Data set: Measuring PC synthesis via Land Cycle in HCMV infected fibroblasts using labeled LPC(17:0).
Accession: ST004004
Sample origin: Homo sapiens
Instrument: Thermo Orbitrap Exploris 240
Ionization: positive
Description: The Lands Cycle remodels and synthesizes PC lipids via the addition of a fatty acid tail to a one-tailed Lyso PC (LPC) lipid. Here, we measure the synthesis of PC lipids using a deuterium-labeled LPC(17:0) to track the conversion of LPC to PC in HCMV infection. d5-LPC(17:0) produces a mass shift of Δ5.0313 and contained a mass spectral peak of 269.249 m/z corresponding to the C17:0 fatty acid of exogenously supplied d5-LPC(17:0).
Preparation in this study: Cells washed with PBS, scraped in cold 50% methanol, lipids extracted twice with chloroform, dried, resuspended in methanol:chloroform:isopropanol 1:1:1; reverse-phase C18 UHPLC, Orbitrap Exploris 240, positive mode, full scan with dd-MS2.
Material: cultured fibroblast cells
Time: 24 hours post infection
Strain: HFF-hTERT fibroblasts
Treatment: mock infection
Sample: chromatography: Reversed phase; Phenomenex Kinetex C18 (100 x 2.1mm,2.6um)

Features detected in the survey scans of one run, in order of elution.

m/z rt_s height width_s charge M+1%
299.062 89 5.8e4 8 - -
1308.064 90 5.1e5 16 1 13
786.435 90 4.9e5 17 - -
778.447 90 4.6e5 16 1 19
958.314 90 4.6e5 16 - -
840.400 90 4.3e5 12 1 26
335.106 90 4.1e5 16 1 20
898.358 90 4.0e5 15 - -
774.528 90 3.7e5 13 - -
838.403 90 3.1e5 16 1 25
781.480 90 2.9e5 17 - -
1300.150 90 2.7e5 14 1 23
760.623 90 2.5e5 11 - -
776.525 90 2.5e5 16 - -
1293.198 90 2.5e5 11 - -
604.572 90 2.5e5 19 - -
1290.240 90 2.4e5 7 - -
962.308 90 2.4e5 16 - -
764.617 90 2.2e5 12 - -
662.531 90 2.1e5 16 - -
811.421 90 2.1e5 5 - -
844.394 90 2.0e5 16 - -
1283.287 90 1.7e5 12 - -
256.821 90 1.6e5 21 - -
1132.189 90 1.5e5 14 - -
836.405 90 1.4e5 15 - -
1294.160 90 1.4e5 14 - -
1287.280 90 1.4e5 7 - -
370.741 90 1.2e5 13 - -
1010.281 90 1.2e5 12 - -
949.402 90 1.1e5 7 - -
953.839 90 1.1e5 5 1 92
956.835 90 1.1e5 11 1 84
779.964 90 1.1e5 12 - -
1423.980 90 1.1e5 7 1 55
1269.382 90 1.0e5 8 - -
1130.193 90 9.9e4 16 - -
1338.042 90 9.8e4 10 - -
694.505 90 9.7e4 7 - -
1136.184 90 9.3e4 16 - -
944.927 90 8.6e4 9 1 87
949.365 90 8.5e4 7 1 80
1060.364 90 8.5e4 9 1 77
1271.379 90 8.4e4 8 - -
1022.264 90 8.0e4 17 - -
258.818 90 7.6e4 22 - -
941.450 90 7.6e4 7 1 91
696.502 90 7.3e4 8 - -
1207.739 90 6.9e4 6 - -
1427.975 90 6.6e4 10 - -
1057.887 90 6.5e4 6 - -
1138.181 90 6.3e4 9 - -
1035.340 90 6.2e4 8 - -
1302.628 90 6.2e4 6 - -
1306.585 90 6.0e4 10 - -
791.463 90 5.8e4 7 - -
1071.274 90 5.7e4 7 - -
956.317 91 5.3e5 16 - -
666.525 91 3.3e5 15 - -
1016.272 91 3.2e5 13 - -
1301.112 91 3.1e5 14 1 30
1304.070 91 3.1e5 16 - -
954.320 91 3.1e5 13 - -
896.361 91 2.5e5 19 - -
492.649 91 1.9e5 21 - -
1297.191 91 1.8e5 13 - -
1074.232 91 1.8e5 13 - -
1299.115 91 1.7e5 12 - -
1289.204 91 1.7e5 12 - -
771.569 91 1.7e5 12 - -
1284.248 91 1.5e5 8 - -
766.614 91 1.5e5 12 - -
1368.020 91 1.4e5 14 - -
1072.235 91 1.4e5 14 1 41
754.706 91 1.2e5 9 - -
761.658 91 1.2e5 12 - -
754.461 91 1.1e5 12 - -
814.416 91 1.1e5 7 - -
494.646 91 1.1e5 20 - -
946.406 91 9.8e4 8 - -
728.477 91 9.6e4 12 - -
670.519 91 9.2e4 17 - -
1221.126 91 9.1e4 7 - -
870.377 91 9.0e4 11 - -
1485.933 91 9.0e4 16 - -
1268.421 91 8.8e4 8 - -
951.879 91 8.6e4 7 1 93
1282.326 91 8.2e4 12 - -
1211.214 91 8.0e4 8 - -
1374.010 91 7.9e4 10 - -
1270.418 91 7.7e4 9 - -
742.544 91 7.4e4 20 - -
1655.814 91 7.3e4 6 - -
693.507 91 6.5e4 15 - -
314.779 91 6.3e4 9 - -
1252.102 91 6.3e4 7 - -
848.387 91 6.1e4 8 - -
228.965 91 6.1e4 12 - -
432.694 91 2.7e5 21 - -
1296.156 91 2.4e5 13 - -
1307.103 91 2.1e5 11 - -
1020.267 91 1.7e5 13 - -
1134.187 91 1.5e5 16 - -
949.883 91 1.4e5 10 - -
520.169 91 1.2e5 18 - -
552.605 91 1.2e5 21 - -
894.364 91 1.1e5 19 - -
1299.187 91 9.5e4 11 - -
952.841 91 8.7e4 8 - -
948.884 91 7.7e4 11 - -
1248.108 91 6.0e4 7 - -
1076.229 92 1.2e5 12 - -
752.464 92 1.1e5 12 - -
1659.810 92 1.0e5 10 - -
871.376 92 1.0e5 12 - -
1421.986 92 8.6e4 5 - -
987.293 92 7.8e4 14 - -
1069.276 92 6.4e4 6 - -
660.534 92 5.6e4 11 - -
1370.017 93 1.5e5 9 - -
904.349 93 1.4e5 17 - -
209.117 93 9.5e4 9 - -
1481.939 93 8.8e4 19 - -
778.965 93 8.0e4 8 - -
899.357 93 7.3e4 11 - -
985.296 93 7.2e4 9 - -
1318.049 93 6.7e4 19 - -
1314.056 94 2.1e5 17 - -
486.658 94 1.1e5 12 - -
809.424 94 1.1e5 11 - -
544.617 94 9.6e4 19 - -
869.379 94 9.4e4 14 - -
1078.227 94 8.8e4 15 - -
794.467 94 7.5e4 21 - -
800.502 94 7.4e4 21 - -
684.585 94 6.5e4 19 - -
1317.086 94 5.8e4 11 - -
353.222 95 1.2e5 19 - -
1483.937 95 9.7e4 16 - -
355.063 95 6.4e4 21 - -
483.272 95 6.3e4 28 - -
1282.251 95 6.0e4 12 - -
215.125 95 6.3e5 16 - -
229.105 95 2.5e5 19 - -
245.097 95 1.4e5 13 - -
370.295 95 1.3e5 19 - -
259.132 95 9.1e4 14 - -
257.099 95 8.3e4 15 - -
1487.931 95 7.5e4 19 - -
372.274 95 7.5e4 18 - -
358.286 95 6.0e4 12 - -
336.953 95 5.9e4 19 - -
367.132 96 3.2e5 21 1 20
752.572 96 6.7e4 16 - -
253.105 96 5.9e4 19 - -
794.422 96 5.9e4 18 - -
201.091 97 1.2e5 10 - -
792.470 97 9.4e4 21 - -
702.646 97 6.8e4 14 - -
244.101 97 5.9e4 16 - -
217.105 97 5.9e4 12 - -
345.188 98 9.3e4 12 - -
209.078 98 6.1e4 18 - -
317.174 99 1.7e5 17 - -
428.699 99 1.4e5 20 - -
276.986 99 1.0e5 29 - -
798.415 99 1.0e5 16 - -
423.214 99 9.0e4 24 - -
262.970 99 7.9e4 18 - -
216.129 99 7.8e4 16 - -
271.151 99 6.7e4 16 - -
226.952 100 8.0e4 18 - -
216.923 100 1.0e5 28 - -
790.473 100 8.9e4 17 - -
802.499 100 7.5e4 13 - -
318.942 100 7.4e4 27 - -
732.515 100 7.0e4 16 - -
329.193 100 6.6e4 12 - -
386.290 101 1.6e5 21 - -
257.136 101 1.3e5 13 - -
431.095 101 1.1e5 16 - -
357.088 101 9.6e4 24 - -
211.094 101 9.2e4 15 - -
810.531 101 6.7e4 16 - -
359.205 101 5.7e4 32 - -
274.170 102 2.2e5 15 - -
315.178 102 2.0e5 11 1 21
367.269 102 1.4e5 21 - -
241.105 102 9.6e4 18 - -
800.413 102 7.3e4 21 - -
267.120 102 5.8e4 19 - -
309.227 103 5.8e5 23 1 20
231.035 103 2.8e5 30 - -
266.173 103 2.7e5 16 - -
287.146 103 1.6e5 17 - -
319.033 103 1.1e5 25 - -
384.296 103 9.7e4 23 - -
235.094 103 9.2e4 17 - -
217.107 103 7.3e4 26 - -
389.251 103 7.0e4 11 - -
596.200 104 5.5e5 18 1 48
305.017 104 2.0e5 23 - -
213.025 104 1.5e5 27 - -
217.019 104 1.4e5 30 - -
291.002 104 1.3e5 29 - -
233.078 104 1.3e5 17 - -
226.180 104 1.2e5 19 - -
278.245 104 9.8e4 30 - -
281.048 104 8.6e4 15 - -
255.120 104 8.3e4 14 - -
227.125 104 6.3e4 16 - -
237.110 105 7.6e4 17 - -
373.220 105 5.9e4 7 - -
442.337 105 5.1e5 23 - -
245.051 105 1.5e5 25 - -
225.110 105 1.1e5 18 - -
353.116 105 7.6e4 21 - -
796.418 105 7.5e4 27 - -
252.157 105 7.3e4 17 - -
309.127 105 7.0e4 19 - -
269.136 105 6.9e4 20 - -
350.968 106 6.3e4 18 - -
295.064 107 8.4e4 13 - -
425.311 107 8.2e4 26 - -
253.141 107 6.5e4 21 - -
261.110 108 1.8e5 12 - -
332.958 108 7.4e4 24 - -
265.141 109 8.3e4 24 - -
239.125 109 8.1e4 18 - -
413.266 109 8.0e4 21 - -
245.078 109 7.3e4 15 - -
223.130 110 8.6e4 14 - -
251.125 110 8.0e4 22 - -
381.167 110 6.3e4 21 - -
282.204 110 5.5e4 12 - -
440.212 114 2.3e5 7 1 32
237.146 114 7.1e4 21 - -
217.081 114 6.7e4 15 - -
247.107 114 6.6e4 8 - -
333.049 114 1.1e5 27 - -
317.136 114 1.0e5 12 - -
319.151 114 8.4e4 13 - -
274.274 115 1.7e5 5 - -
277.180 115 1.2e5 7 - -
327.141 115 1.2e5 20 - -
489.225 115 1.0e5 20 - -
221.117 115 9.3e4 12 - -
333.167 115 8.7e4 16 - -
299.162 115 8.4e4 3 - -
281.175 115 5.9e4 11 - -
311.185 116 1.8e5 8 1 16
209.117 116 1.1e5 28 - -
443.341 116 1.1e5 22 - -
484.269 116 9.4e4 6 1 38
206.131 116 9.4e4 4 - -
600.553 116 8.0e4 10 - -
259.169 116 7.1e4 18 - -
291.195 116 6.7e4 7 - -
347.064 116 6.6e4 29 - -
251.201 116 6.5e4 58 - -
269.175 116 6.1e4 9 - -
368.264 116 6.0e4 20 - -
360.202 116 5.9e4 5 - -
500.379 117 6.7e5 26 1 27
265.180 117 9.9e4 7 - -
255.159 117 9.1e4 16 - -
718.466 117 7.7e4 8 - -
281.102 117 6.7e4 25 - -
752.709 117 6.4e4 6 - -
267.195 117 6.2e4 16 - -
754.706 117 5.8e4 7 - -
251.164 117 5.6e4 12 - -
818.359 118 1.4e5 28 1 53
277.143 118 9.3e4 8 - -
660.508 118 7.9e4 10 - -
207.174 118 7.0e4 23 - -
716.469 118 5.9e4 10 - -
209.060 119 1.7e5 26 - -
542.594 119 6.1e4 11 - -
329.005 119 5.7e4 14 - -
267.123 119 6.4e5 18 1 13
440.281 119 5.3e5 17 1 23
323.185 119 1.7e5 14 1 20
414.285 119 1.4e5 13 1 19
439.285 119 1.2e5 10 - -
484.288 119 8.5e4 10 - -
424.680 119 5.7e4 16 - -
484.635 119 5.6e4 13 - -
419.240 120 4.8e5 28 1 29
558.421 120 3.3e5 26 - -
341.196 120 2.3e5 20 1 24
285.133 120 1.7e5 18 - -
397.258 120 8.4e4 14 - -
658.511 120 7.3e4 12 - -
366.721 120 6.9e4 20 - -
218.154 120 6.5e4 25 - -
445.237 121 1.1e5 30 1 27
308.762 123 6.3e4 15 - -
426.677 123 5.6e4 13 - -
267.195 125 5.8e4 8 - -
559.424 130 1.2e5 25 - -
249.182 132 2.7e5 27 1 14
304.300 132 5.7e4 31 - -
209.190 132 5.2e5 35 1 17
616.463 132 2.9e5 26 1 36
209.117 135 7.5e4 15 - -
409.237 137 6.1e4 33 1 32
431.219 138 5.8e4 33 1 31
367.238 139 6.2e5 19 1 27
674.505 140 2.1e5 25 1 38
322.180 140 6.9e4 24 - -
223.064 143 6.2e4 102 - -
273.091 149 1.4e5 33 - -
277.180 149 8.4e4 13 - -
484.254 151 2.3e5 25 1 29
277.180 151 1.2e5 11 1 23
732.546 152 1.0e5 25 1 43
221.117 152 9.1e4 39 1 21
299.162 156 5.8e4 34 - -
390.170 167 8.0e4 37 - -
209.117 167 7.8e4 32 - -
237.185 172 8.4e4 17 - -
201.204 173 6.6e4 37 - -
516.243 175 2.0e5 51 - -
200.201 178 3.4e5 39 - -
517.247 179 8.8e4 49 - -
332.331 183 6.7e4 35 - -
345.185 183 1.8e5 39 1 26
301.141 191 9.5e4 25 - -
293.209 191 6.4e4 44 - -
399.251 194 1.8e5 28 - -
500.277 207 1.1e5 47 - -
542.324 207 1.1e5 49 1 43
513.842 209 7.4e4 7 - -
288.922 235 7.3e4 88 - -
330.337 235 7.1e4 47 - -
494.324 240 2.3e5 45 1 27
403.233 240 9.3e4 22 - -
570.319 240 8.1e4 30 1 41
329.211 241 2.7e5 24 1 22
425.215 241 1.0e5 25 - -
528.272 243 6.0e4 23 - -
547.260 248 1.2e5 24 - -
522.319 249 1.5e5 22 - -
569.343 249 1.0e5 21 - -
386.277 249 7.1e4 24 - -
482.324 250 7.2e4 19 1 36
614.244 250 6.3e4 24 - -
566.321 253 8.7e4 25 - -
546.257 254 4.5e5 23 - -
361.274 254 4.2e5 24 1 23
570.256 254 1.9e5 24 - -
479.187 254 6.2e4 12 - -
548.275 255 4.2e5 22 1 31
540.240 255 7.1e4 24 - -
503.296 256 4.7e5 23 1 15
545.343 256 4.1e5 23 - -
568.340 256 3.3e5 19 - -
385.274 256 2.8e5 23 - -
525.278 257 2.4e5 25 - -
520.340 257 1.6e5 16 1 31
608.227 257 8.4e4 23 1 35
597.338 258 6.0e4 17 - -
546.346 258 7.6e4 20 - -
360.362 258 5.7e4 18 - -
311.179 259 1.3e5 17 1 32
390.358 259 8.5e4 21 - -
273.221 260 5.9e4 60 - -
508.340 261 6.7e4 23 - -
372.159 262 1.1e5 16 1 30
572.272 262 9.4e4 16 - -
554.287 262 3.6e5 16 1 31
596.334 262 1.6e5 16 - -
390.170 262 6.7e4 15 - -
661.912 262 5.6e4 9 - -
552.269 263 3.5e5 16 1 31
530.288 264 6.6e5 17 1 29
228.232 264 2.7e5 20 - -
400.342 264 1.9e5 16 - -
389.269 264 1.5e5 17 1 31
617.384 264 8.9e4 3 2 66
571.358 264 8.9e4 21 - -
574.251 265 2.2e5 17 1 31
576.269 265 1.8e5 15 1 31
387.289 265 1.8e5 18 - -
598.251 265 1.1e5 16 - -
639.397 265 7.0e4 6 2 65
550.290 266 2.2e5 16 1 31
570.355 267 2.7e5 20 - -
346.331 267 5.4e5 19 1 21
528.308 267 4.3e5 17 1 33
548.335 267 8.9e4 15 - -
476.275 267 6.9e4 20 - -
315.174 268 4.9e5 14 1 31
273.091 268 1.2e5 15 - -
454.293 268 1.0e5 16 - -
518.322 270 1.5e5 22 - -
896.462 270 1.5e5 7 1 45
573.358 271 5.7e4 8 2 76
325.235 272 1.5e5 12 - -
